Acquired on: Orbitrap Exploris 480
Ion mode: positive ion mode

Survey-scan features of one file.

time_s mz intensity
105 813.619 3.5e6
105 837.649 2.4e6
105 817.635 6.6e5
105 847.282 6.4e5
105 830.115 4.3e5
105 840.710 8.4e6
105 819.607 3.2e6
105 809.740 1.1e6
105 806.722 9.3e5
105 837.733 8.9e5
105 831.610 5.3e5
106 825.695 2.3e7
106 823.677 1.5e7
106 847.678 1.3e7
106 830.728 9.1e6
106 836.768 5.0e6
106 839.713 2.8e6
106 803.700 2.2e6
106 831.689 1.9e6
106 804.566 1.6e6
106 820.653 1.3e6
106 834.593 1.2e6
106 835.716 9.7e5
106 811.716 8.5e5
106 822.552 4.1e5
107 846.753 7.6e7
107 848.767 4.7e7
107 818.722 2.4e7
107 832.738 4.8e6
107 812.673 4.6e6
107 845.667 4.0e6
107 834.753 3.9e6
107 809.659 3.8e6
107 810.749 1.3e6
107 832.581 9.4e5
107 802.593 7.6e5
107 802.348 4.8e5
108 844.738 4.0e7
108 849.694 2.3e7
108 815.698 1.7e7
108 811.601 5.1e6
108 835.669 2.7e6
108 808.736 2.1e6
108 820.545 4.9e5
108 809.585 1.4e7
108 834.708 9.4e5
108 812.272 6.8e5
108 807.686 5.0e5
109 812.613 8.4e6
109 837.691 2.1e6
109 829.527 8.8e5
109 833.583 5.2e5
109 841.597 4.6e5
110 816.705 1.5e7
110 821.741 9.4e6
110 848.690 7.3e6
110 822.670 5.0e6
110 823.642 2.3e6
110 819.653 1.9e6
110 838.693 1.9e6
110 833.625 1.1e6
110 844.593 1.1e6
110 837.614 6.0e5
110 806.681 4.0e5
110 824.766 1.4e7
110 846.667 2.7e6
110 821.622 2.0e6
110 817.593 8.7e5
110 805.565 8.1e5
110 806.640 6.7e5
110 838.738 5.6e5
111 824.556 1.5e6
111 809.702 6.9e5
111 811.757 6.2e5
111 805.633 5.8e5
112 819.726 1.3e7
112 824.685 8.5e6
112 839.666 1.5e6
112 839.788 5.6e5
114 865.687 1.5e7
114 863.792 4.9e6
114 862.659 1.6e6
114 886.663 1.4e6
115 858.757 1.3e7
115 863.668 6.8e6
115 888.678 5.3e6
115 854.807 1.3e6
115 866.809 1.2e6
115 889.813 1.1e6
115 854.583 1.1e6
115 881.755 3.5e7
115 856.744 3.2e7
115 891.703 1.6e7
115 884.774 6.1e6
115 890.818 2.6e6
115 859.641 1.9e6
116 850.702 3.3e7
116 880.745 2.5e7
116 871.674 9.5e6
116 885.733 8.5e6
116 899.789 5.1e6
116 879.669 2.1e6
117 889.687 1.6e7
117 861.734 2.7e6
118 877.724 6.7e7
118 886.742 1.1e7
118 875.313 5.1e6
118 858.714 2.1e6
118 872.769 1.9e8
118 874.783 1.1e8
118 868.739 1.0e8
118 870.753 9.2e7
118 876.799 8.9e7
118 855.740 5.7e7
118 852.713 4.6e7
118 896.771 2.1e7
118 879.817 9.8e6
118 892.738 6.6e6
118 886.787 4.7e6
118 885.778 2.3e6
118 864.755 1.0e6
119 852.793 2.1e7
119 888.758 1.3e7
119 862.789 9.4e6
119 859.760 6.2e6
119 894.706 3.2e6
119 885.657 2.0e6
120 850.783 9.8e7
120 875.709 4.3e7
120 873.693 3.5e7
120 893.717 1.5e7
120 884.728 1.3e7
120 890.680 6.7e6
120 867.729 5.4e6
120 866.681 4.2e6
120 862.744 2.7e6
120 859.720 1.3e6
120 865.733 1.2e6
120 898.728 1.2e6
120 875.787 5.4e7
120 894.760 2.1e7
120 867.688 7.4e6
120 882.714 4.1e6
120 883.707 3.8e6
120 899.708 2.7e6
120 896.292 1.7e6
123 935.730 3.0e6
123 941.843 5.0e5
123 933.866 4.8e5
123 936.808 4.5e5
123 938.771 1.0e6
123 942.640 4.2e5
123 913.516 3.4e5
124 900.800 2.4e7
124 902.816 1.8e7
124 903.666 3.6e6
124 911.672 2.6e6
124 940.722 2.1e6
124 923.788 2.0e6
124 930.692 1.4e6
124 919.547 4.8e5
124 936.645 4.0e5
125 905.835 3.3e6
125 934.799 6.4e5
125 931.852 6.2e5
125 936.750 1.8e6
125 922.714 1.5e6
125 940.835 8.5e5
125 932.862 8.5e5
125 937.813 5.0e5
126 928.757 5.1e6
126 930.773 4.6e6
126 929.835 7.9e5
127 907.698 6.2e6
127 908.731 3.2e6
127 904.668 1.5e6
127 917.545 1.3e6
127 948.697 9.5e5
127 935.805 4.1e5
127 904.540 3.4e5
128 907.773 7.9e6
128 927.746 4.8e6
128 933.714 4.0e6
128 925.717 3.6e6
128 947.770 1.2e6
128 941.544 7.3e5
128 944.661 6.3e5
128 900.620 2.6e5
128 901.728 1.5e7
128 923.696 4.0e6
128 928.833 1.3e6
128 937.665 9.9e5
128 942.852 4.4e5
128 949.804 3.5e5
129 905.758 1.4e7
129 904.829 7.2e6
129 912.764 7.1e6
129 914.779 6.2e6
129 911.749 5.1e6
129 916.793 2.7e6
129 944.751 2.5e6
129 908.693 1.9e6
129 940.790 7.5e5
129 902.543 6.7e5
129 918.852 4.8e5
129 913.818 3.5e5
130 922.781 3.4e6
130 919.662 2.6e6
130 909.786 2.4e6
130 945.680 1.7e6
130 912.682 1.7e6
130 918.549 8.8e5
130 939.665 3.7e5
130 920.548 2.6e5
130 931.697 4.3e6
130 924.728 2.4e6
130 906.716 2.2e6
130 947.691 1.8e6
130 937.750 1.7e6
130 933.793 1.4e6
130 935.881 5.0e5
130 908.860 3.5e5
130 926.596 3.4e5
131 929.681 2.6e6
131 926.815 2.4e6
131 946.767 2.1e6
131 901.652 7.9e5
131 939.779 6.9e5
131 942.549 3.8e5
134 981.687 8.2e4
135 991.726 1.5e5
135 985.842 6.2e4
137 995.840 6.2e4
137 991.566 6.0e4
138 987.817 7.1e4
138 993.668 5.4e4
138 992.739 1.0e5
138 951.594 6.2e4
139 974.874 5.2e4
139 971.443 4.0e4
140 957.197 7.9e4
140 950.699 7.0e5
140 979.822 1.1e5
144 1013.775 7.4e4
145 1010.030 4.7e4
145 1033.738 8.6e4
146 1012.888 4.0e4
147 1031.693 5.9e4
148 1008.731 8.1e4
148 1018.828 5.6e4
148 1012.820 5.2e4
148 1027.769 4.1e4
149 1039.752 7.3e4
149 1019.843 6.5e4
149 1046.806 4.8e4
150 1007.588 8.8e4
150 1029.771 6.8e4
150 1005.700 5.1e4
150 1022.763 2.2e5
150 1048.813 6.3e4
150 1009.399 6.0e4
150 1035.641 4.2e4
151 1018.935 4.6e4
156 1072.739 4.5e4
156 1058.821 4.2e4
160 1060.798 4.2e4
160 1077.825 4.1e4
165 1131.805 1.6e5
167 1131.317 1.0e5
168 1133.818 4.9e4
170 1128.369 4.6e4
175 1193.817 9.9e4
175 1155.967 4.7e4
